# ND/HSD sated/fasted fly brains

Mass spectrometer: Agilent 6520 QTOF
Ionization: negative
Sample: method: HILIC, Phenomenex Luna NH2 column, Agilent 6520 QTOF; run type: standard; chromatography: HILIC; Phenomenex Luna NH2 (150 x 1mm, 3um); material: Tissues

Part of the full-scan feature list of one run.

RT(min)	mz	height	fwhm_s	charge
19.87	120.038	5.5e2	9	-
19.91	59.015	7.5e2	51	-
19.92	294.882	8.2e2	8	-
19.94	330.897	7.4e2	16	-
19.94	208.067	6.6e2	5	-
19.97	143.106	6.9e2	12	-
19.97	196.926	5.4e2	9	-
20.01	350.857	5.8e2	6	-
20.02	160.880	5.8e2	11	-
20.02	374.853	5.4e2	21	-
20.04	252.924	9.2e2	23	-
20.07	171.136	7.9e2	12	-
20.07	120.038	5.4e2	7	-
20.09	283.265	6.4e2	18	-
20.09	143.011	5.3e2	19	-
20.11	314.893	6.6e2	7	-
20.11	430.831	6.0e2	8	-
20.11	364.976	5.4e2	13	-
20.12	260.918	9.1e2	13	-
20.12	390.866	8.1e2	19	-
20.12	171.138	7.5e2	15	-
20.12	330.901	7.3e2	16	-
20.14	329.030	1.0e3	55	-
20.16	252.921	1.2e3	10	-
20.16	174.057	6.5e2	15	-
20.17	518.844	7.3e2	12	-
20.17	364.982	6.3e2	7	-
20.19	294.886	1.3e3	17	-
20.19	339.896	5.9e2	20	-
20.21	415.871	6.7e2	10	-
20.21	196.927	5.9e2	5	-
20.21	442.866	5.9e2	13	-
20.22	134.974	8.7e2	30	-
20.24	255.233	1.4e3	84	-
20.24	254.958	6.4e2	21	-
20.24	198.957	5.8e2	8	-
20.24	361.072	5.4e2	22	-
20.24	313.897	5.3e2	7	-
20.26	306.077	5.9e2	25	-
20.29	416.960	8.9e2	23	-
20.29	318.885	6.6e2	16	-
20.32	380.905	1.0e3	18	-
20.32	181.015	9.2e2	14	-
20.32	506.817	9.1e2	11	-
20.32	270.932	6.5e2	10	-
20.34	117.928	7.7e2	6	-
20.36	137.024	8.9e2	20	-
20.36	152.931	8.2e2	29	-
20.37	176.979	7.7e2	49	-
20.37	285.047	5.5e2	34	-
20.37	984.005	5.4e2	11	-
20.39	364.980	5.9e2	19	-
20.39	390.871	5.5e2	10	-
20.44	354.853	1.0e3	32	-
20.44	254.957	9.0e2	19	-
20.44	416.961	7.7e2	60	-
20.46	288.910	9.7e2	24	-
20.46	435.081	6.0e2	18	-
20.49	283.264	7.4e2	14	-
20.51	214.912	1.3e3	13	-
20.51	195.909	1.0e3	10	-
20.51	494.939	9.8e2	52	-
20.51	380.908	7.9e2	10	-
20.52	137.028	8.3e2	13	-
20.54	390.871	9.5e2	6	-
20.56	176.047	9.6e2	16	-
20.56	198.954	9.0e2	41	-
20.56	254.903	7.6e2	13	-
20.56	364.057	6.7e2	10	-
20.56	517.853	6.5e2	26	-
20.57	384.034	1.1e3	9	-
20.57	270.933	7.3e2	14	-
20.57	673.959	7.1e2	9	-
20.57	458.828	5.7e2	37	-
20.59	94.981	7.5e2	10	-
20.61	518.003	1.3e3	11	-
20.61	595.981	1.0e3	11	1
20.61	195.905	8.1e2	17	-
20.62	432.833	7.8e2	12	-
20.62	400.007	7.7e2	10	-
20.62	143.108	7.2e2	57	-
20.62	413.823	7.1e2	9	-
20.64	477.842	7.2e2	27	-
20.64	314.894	6.6e2	7	-
20.66	248.974	9.7e2	21	-
20.66	283.265	6.5e2	25	-
20.67	996.011	1.3e3	200	-
20.67	174.059	7.4e2	52	-
20.69	330.903	8.6e2	29	-
20.69	134.972	8.5e2	25	-
20.71	520.844	6.2e2	15	-
20.71	354.860	5.9e2	10	-
20.72	1041.042	1.3e3	37	-
20.72	141.016	9.6e2	51	-
20.72	291.088	6.9e2	15	-
20.72	983.995	6.8e2	67	-
20.72	416.268	6.5e2	47	-
20.74	318.889	8.7e2	26	-
20.74	195.936	5.4e2	8	-
20.74	492.800	5.4e2	21	-
